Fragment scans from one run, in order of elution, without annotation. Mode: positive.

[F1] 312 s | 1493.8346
-----
1293.3737 : 20.2
1293.0497 : 31.2
1292.7139 : 30.5
1143.6493 : 22.1
1059.6147 : 26.0
697.3656 : 20.5
624.3724 : 35.5
598.3079 : 18.3
511.2851 : 56.6
440.2502 : 22.4
437.2602 : 20.8
436.2527 : 100.0
408.2587 : 24.6
399.2243 : 54.7
381.2112 : 65.8
371.2298 : 34.8
327.1647 : 28.0
323.1735 : 31.6
286.1400 : 64.6
268.1281 : 48.8
226.1194 : 77.5
211.1440 : 22.6
-----

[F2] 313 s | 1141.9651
-----
1060.6244 : 13.1
1059.6110 : 18.0
946.5334 : 26.1
905.4866 : 25.5
887.4742 : 31.4
755.4466 : 11.4
598.3010 : 14.9
565.3197 : 12.0
512.2880 : 12.8
511.2911 : 13.4
470.2294 : 10.7
436.2505 : 21.6
342.1826 : 22.8
341.1805 : 47.0
327.1631 : 15.5
325.1893 : 13.0
323.1692 : 17.8
310.2097 : 11.5
226.1178 : 100.0
211.1434 : 38.8
183.1457 : 18.0
169.1357 : 11.4
-----

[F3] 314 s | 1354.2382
-----
1335.6736 : 41.0
1334.6808 : 55.0
1171.6151 : 62.2
1167.6090 : 36.5
889.5509 : 36.9
776.4708 : 43.2
683.3776 : 32.3
636.3013 : 49.4
584.3083 : 42.1
578.2955 : 63.1
566.3289 : 62.2
473.2406 : 54.1
465.2159 : 36.8
453.2430 : 46.5
410.2391 : 56.9
367.2374 : 46.2
318.1435 : 38.2
268.1647 : 68.4
244.1667 : 45.4
226.1184 : 100.0
183.1509 : 45.6
169.0959 : 53.6
-----

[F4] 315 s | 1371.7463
-----
1246.6581 : 19.0
1245.6873 : 14.7
1172.5959 : 12.4
1171.6134 : 11.5
906.5138 : 13.0
888.5012 : 15.0
788.4332 : 11.9
624.3694 : 23.7
578.2939 : 13.3
473.2372 : 19.0
440.2498 : 12.8
436.2570 : 20.0
410.2370 : 13.8
341.1789 : 75.7
340.1629 : 13.7
323.1677 : 18.2
318.1418 : 11.2
226.1183 : 100.0
211.1423 : 19.7
198.1205 : 21.3
197.1309 : 14.6
183.1470 : 15.8
-----

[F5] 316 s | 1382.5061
-----
1364.7324 : 74.2
1363.7339 : 100.0
1285.7047 : 30.0
1284.6953 : 32.1
1167.5956 : 31.2
776.4676 : 28.3
736.3649 : 43.1
682.8703 : 24.4
636.3010 : 22.4
584.3123 : 22.6
578.2975 : 37.9
566.3272 : 48.9
473.2404 : 34.8
465.2097 : 26.5
453.2453 : 34.6
437.2174 : 22.9
410.2407 : 37.5
367.2288 : 23.8
340.1596 : 23.8
268.1661 : 36.9
244.1663 : 27.8
226.1190 : 43.3
-----

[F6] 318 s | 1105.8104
-----
788.4203 : 17.3
737.3669 : 15.3
636.2974 : 25.8
584.3057 : 21.8
579.3051 : 17.6
549.3314 : 18.2
465.2218 : 22.4
460.2128 : 15.9
436.2501 : 27.0
410.2388 : 34.1
367.2323 : 20.8
345.1809 : 30.3
344.1919 : 25.4
340.1601 : 17.3
324.2236 : 20.8
323.1732 : 25.7
268.1646 : 37.8
244.1646 : 21.8
226.1182 : 100.0
211.1451 : 42.5
183.1467 : 36.0
169.1337 : 21.3
-----

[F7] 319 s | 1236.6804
-----
1059.6329 : 18.5
906.4885 : 8.7
905.4850 : 18.1
888.4872 : 8.5
887.4745 : 13.1
625.3658 : 9.7
624.3782 : 12.3
533.3035 : 11.4
511.2832 : 13.0
440.2570 : 12.7
436.2544 : 33.6
399.2195 : 21.4
342.1870 : 15.7
341.1809 : 62.1
323.1683 : 15.1
309.1563 : 10.0
286.1384 : 18.8
268.1316 : 14.3
227.1220 : 10.5
226.1183 : 100.0
211.1450 : 12.5
198.1253 : 11.3
-----

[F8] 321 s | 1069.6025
-----
933.5329 : 12.4
890.0204 : 12.6
784.9442 : 13.8
640.8843 : 14.9
640.3817 : 12.6
624.3662 : 27.6
598.3040 : 17.3
511.2903 : 23.6
470.2433 : 14.2
448.2271 : 15.1
437.2565 : 12.2
436.2529 : 26.0
408.2583 : 13.7
354.1755 : 20.4
327.1664 : 18.1
323.1704 : 22.4
226.1187 : 100.0
211.1432 : 45.6
205.1163 : 16.2
198.1245 : 28.2
183.1516 : 31.2
136.0757 : 13.7
-----

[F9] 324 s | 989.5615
-----
956.0440 : 25.7
893.4862 : 17.1
890.0221 : 16.8
753.4430 : 19.2
640.8849 : 26.1
640.3799 : 20.2
624.3739 : 36.7
507.2241 : 18.5
487.2667 : 19.2
470.2426 : 24.3
436.2557 : 40.5
356.1929 : 19.4
354.1776 : 33.2
339.1996 : 16.9
327.1676 : 18.6
323.1719 : 32.9
227.1195 : 20.1
226.1514 : 17.4
226.1184 : 100.0
211.1423 : 31.6
183.1488 : 55.0
110.0723 : 16.6
-----

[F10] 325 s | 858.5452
-----
807.4515 : 19.5
640.3889 : 27.4
598.2982 : 26.8
575.3304 : 18.7
453.2421 : 16.6
436.2498 : 28.1
354.1743 : 31.8
328.1707 : 17.8
327.1672 : 20.1
323.1813 : 19.9
295.1749 : 24.2
245.1284 : 16.2
227.1159 : 20.5
226.1536 : 20.4
226.1172 : 100.0
217.1416 : 19.9
211.1436 : 40.3
198.1236 : 31.4
183.1479 : 34.7
159.0911 : 26.8
110.0729 : 19.9
101.0730 : 35.0
-----

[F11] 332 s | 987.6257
-----
753.4404 : 21.9
697.3604 : 14.2
663.4152 : 17.4
640.3845 : 27.6
624.3660 : 18.1
598.2990 : 15.7
511.2853 : 15.4
484.2590 : 13.8
444.2386 : 20.7
436.2555 : 15.4
397.2244 : 15.2
354.1788 : 21.0
327.1618 : 19.8
325.1859 : 18.3
323.1688 : 28.4
268.1309 : 13.6
243.1444 : 19.4
226.1540 : 22.3
226.1187 : 100.0
211.1430 : 34.3
198.1288 : 17.6
183.1488 : 36.0
-----

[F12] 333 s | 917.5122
-----
903.5155 : 22.1
812.4373 : 28.4
729.4078 : 20.9
663.4121 : 23.4
640.3769 : 32.3
577.2983 : 25.0
575.3333 : 25.8
507.2216 : 31.6
436.2504 : 24.0
354.1785 : 34.9
325.1872 : 26.0
323.1704 : 50.5
309.1562 : 19.7
227.1171 : 23.4
226.1176 : 100.0
211.1401 : 42.9
198.1272 : 38.3
183.1488 : 65.1
169.1336 : 22.8
159.0934 : 24.6
110.0714 : 23.0
86.1019 : 21.8
-----

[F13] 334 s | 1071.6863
-----
1016.0660 : 16.3
903.0071 : 16.5
863.4847 : 18.3
862.4716 : 21.6
641.3762 : 17.7
640.3696 : 19.7
624.3740 : 25.6
511.2929 : 23.9
440.2549 : 19.0
436.2558 : 27.7
426.2315 : 16.5
415.2533 : 17.0
327.1715 : 22.6
323.1740 : 44.8
309.1580 : 24.8
294.1805 : 15.3
252.1129 : 22.5
245.1314 : 23.8
226.1187 : 100.0
211.1437 : 69.2
183.1475 : 32.7
115.0849 : 19.9
-----

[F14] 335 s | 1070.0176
-----
1016.0838 : 19.9
955.7900 : 21.6
729.3981 : 19.8
697.3719 : 24.0
641.3842 : 19.2
640.8831 : 23.7
640.3884 : 22.6
624.3655 : 24.3
533.3091 : 20.7
511.2957 : 23.3
436.2607 : 41.2
426.2368 : 25.7
388.1667 : 25.5
365.2039 : 18.8
327.1654 : 34.2
323.1685 : 34.1
309.1542 : 20.8
243.1527 : 19.4
226.1179 : 100.0
211.1431 : 72.5
198.1243 : 18.6
169.1334 : 19.1
-----

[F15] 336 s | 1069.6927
-----
1059.6105 : 16.2
753.4373 : 17.1
663.4357 : 16.4
640.8770 : 19.0
640.3793 : 29.1
625.3745 : 15.6
624.3681 : 25.3
598.3084 : 19.5
584.3492 : 15.7
511.2822 : 21.7
444.2401 : 15.5
436.2528 : 34.4
339.2042 : 19.5
326.1805 : 15.8
323.1703 : 32.5
298.1801 : 15.4
227.1243 : 19.8
226.1516 : 36.5
226.1183 : 100.0
211.1437 : 30.5
198.1281 : 16.6
183.1451 : 44.4
-----

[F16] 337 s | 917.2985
-----
753.4422 : 27.2
641.3953 : 15.4
626.3790 : 21.6
624.3644 : 23.3
533.3157 : 14.9
511.2855 : 18.9
507.2230 : 25.8
488.2346 : 17.7
470.2431 : 16.8
436.2554 : 23.5
379.1727 : 15.4
342.1866 : 19.7
323.1684 : 17.8
309.1561 : 15.4
227.1226 : 19.6
226.1184 : 100.0
200.1078 : 14.8
198.1259 : 33.1
197.1290 : 17.5
183.1473 : 51.4
129.0671 : 18.0
101.0726 : 25.4
-----

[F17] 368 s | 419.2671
-----
347.8772 : 4.3
342.1423 : 4.3
288.1495 : 9.2
283.1368 : 9.3
266.1389 : 24.3
265.1315 : 100.0
263.0866 : 4.6
247.1810 : 4.8
247.1211 : 68.8
245.0687 : 4.7
230.1134 : 6.1
229.1099 : 23.0
212.1129 : 4.9
211.0997 : 19.5
176.9911 : 4.0
149.0127 : 6.3
136.9915 : 4.1
-----

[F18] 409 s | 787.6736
-----
606.5552 : 7.7
605.5363 : 9.1
604.5436 : 18.2
603.5290 : 30.6
585.1787 : 6.2
512.9833 : 5.2
485.3004 : 5.2
475.3113 : 5.0
440.2550 : 5.5
390.0539 : 5.2
352.2791 : 8.8
351.2711 : 5.3
321.0448 : 5.1
315.0476 : 6.2
304.9326 : 5.4
264.2664 : 6.8
241.1441 : 5.8
215.0258 : 6.4
185.0761 : 15.3
184.0741 : 100.0
164.0053 : 5.5
140.0762 : 5.3
-----

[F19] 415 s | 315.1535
-----
298.1683 : 5.9
297.1504 : 4.9
293.1625 : 38.5
291.1200 : 10.7
282.3519 : 5.5
278.1517 : 5.4
276.1528 : 8.8
275.1522 : 100.0
273.1169 : 5.0
261.1391 : 4.8
257.1463 : 27.2
247.0440 : 6.0
239.1336 : 15.2
213.0423 : 4.6
199.0993 : 4.6
149.0582 : 13.0
147.0769 : 4.3
146.0257 : 4.3
131.9802 : 5.7
116.9743 : 5.1
92.9520 : 4.7
91.0541 : 6.4
-----

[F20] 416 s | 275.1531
-----
275.1526 : 100.0
273.1778 : 1.8
258.1482 : 5.0
257.1406 : 24.1
250.8274 : 1.3
240.1332 : 3.4
239.1299 : 21.9
233.1023 : 2.5
223.1549 : 3.1
220.8028 : 1.2
218.0175 : 1.5
215.0948 : 1.2
204.0618 : 1.3
203.0595 : 1.5
193.0724 : 1.3
189.9362 : 1.5
185.1006 : 1.5
179.0564 : 1.2
151.0292 : 1.3
149.0190 : 2.2
137.0119 : 1.4
99.9473 : 1.5
-----

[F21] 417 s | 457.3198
-----
311.1729 : 5.3
294.1669 : 6.9
293.1639 : 40.0
277.1852 : 6.5
276.1565 : 15.5
275.1526 : 100.0
258.1418 : 4.3
257.1418 : 24.2
239.1317 : 13.7
-----

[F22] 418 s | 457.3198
-----
311.1735 : 6.1
294.1681 : 4.7
293.1629 : 34.1
277.1849 : 5.5
276.1547 : 10.5
275.1527 : 100.0
257.1424 : 21.1
239.1297 : 15.4
-----

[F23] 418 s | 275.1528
-----
275.1520 : 100.0
258.1803 : 1.6
258.1472 : 9.5
257.1408 : 31.5
240.1369 : 6.3
239.1749 : 1.5
239.1298 : 24.4
237.1085 : 1.6
233.1277 : 1.7
231.0872 : 2.0
219.1743 : 2.5
215.0563 : 1.7
215.0356 : 1.7
205.0731 : 3.1
191.0944 : 1.6
187.0388 : 1.7
165.0439 : 2.4
164.9984 : 1.8
146.9958 : 3.8
138.0321 : 1.7
110.9712 : 1.6
84.9608 : 1.8
-----

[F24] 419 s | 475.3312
-----
293.1636 : 48.6
277.1577 : 5.3
276.1595 : 18.6
275.1532 : 100.0
257.1432 : 30.7
239.1317 : 18.3
-----

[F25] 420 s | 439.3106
-----
311.1748 : 7.8
301.1669 : 4.7
294.1624 : 4.7
293.1632 : 43.1
279.1049 : 4.0
276.1576 : 18.5
276.1152 : 4.7
275.1533 : 100.0
269.7845 : 4.4
257.1427 : 41.2
239.1300 : 11.6
239.0149 : 5.3
190.0416 : 4.7
-----

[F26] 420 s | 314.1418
-----
311.1819 : 5.2
297.1597 : 4.2
293.1625 : 46.4
279.1441 : 5.5
276.1593 : 10.3
275.1516 : 100.0
271.0926 : 7.3
270.9885 : 4.3
257.1782 : 4.5
257.1441 : 17.8
239.1708 : 4.6
239.1310 : 28.1
233.1183 : 4.0
229.0493 : 4.0
205.0612 : 5.0
193.0695 : 5.2
149.0548 : 5.5
-----

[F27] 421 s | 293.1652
-----
293.1632 : 30.6
276.1594 : 12.9
275.1527 : 100.0
258.1458 : 7.7
257.1438 : 31.9
239.1313 : 19.8
-----

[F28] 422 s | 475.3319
-----
425.1216 : 4.2
378.9111 : 4.1
311.1749 : 4.3
309.1365 : 4.3
293.1642 : 11.2
282.0342 : 4.7
277.1568 : 5.1
276.1585 : 11.9
275.1513 : 100.0
259.1453 : 4.1
257.2253 : 4.2
257.1422 : 19.3
239.1334 : 15.4
228.9844 : 7.1
131.0010 : 4.2
-----

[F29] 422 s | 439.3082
-----
439.3145 : 4.7
419.1711 : 4.2
371.8096 : 4.2
335.0360 : 6.1
324.7866 : 4.0
294.1656 : 8.9
293.1631 : 38.9
290.0048 : 4.1
275.1523 : 100.0
266.0753 : 5.2
257.1450 : 23.7
239.1271 : 21.8
195.8925 : 5.0
192.8844 : 4.1
190.9482 : 4.5
177.0107 : 4.3
168.0263 : 4.1
100.9561 : 4.9
-----

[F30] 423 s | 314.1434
-----
311.1742 : 6.5
294.1714 : 5.7
293.1637 : 32.4
275.1541 : 100.0
271.1015 : 11.6
269.1316 : 6.0
269.0855 : 6.5
257.1394 : 23.5
245.1563 : 8.5
243.2153 : 5.4
243.1230 : 8.3
240.1370 : 8.6
239.1312 : 34.4
211.0374 : 5.5
198.9957 : 5.2
183.0018 : 6.1
149.0064 : 7.0
147.1512 : 5.5
135.0850 : 5.3
124.0485 : 5.2
105.0741 : 6.8
89.0634 : 7.3
-----

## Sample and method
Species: Homo sapiens
MS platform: maXis
Method: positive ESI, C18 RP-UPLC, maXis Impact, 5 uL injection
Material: breast milk
Extract: methanol-water (4:1)
Clinical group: healthy
Accession: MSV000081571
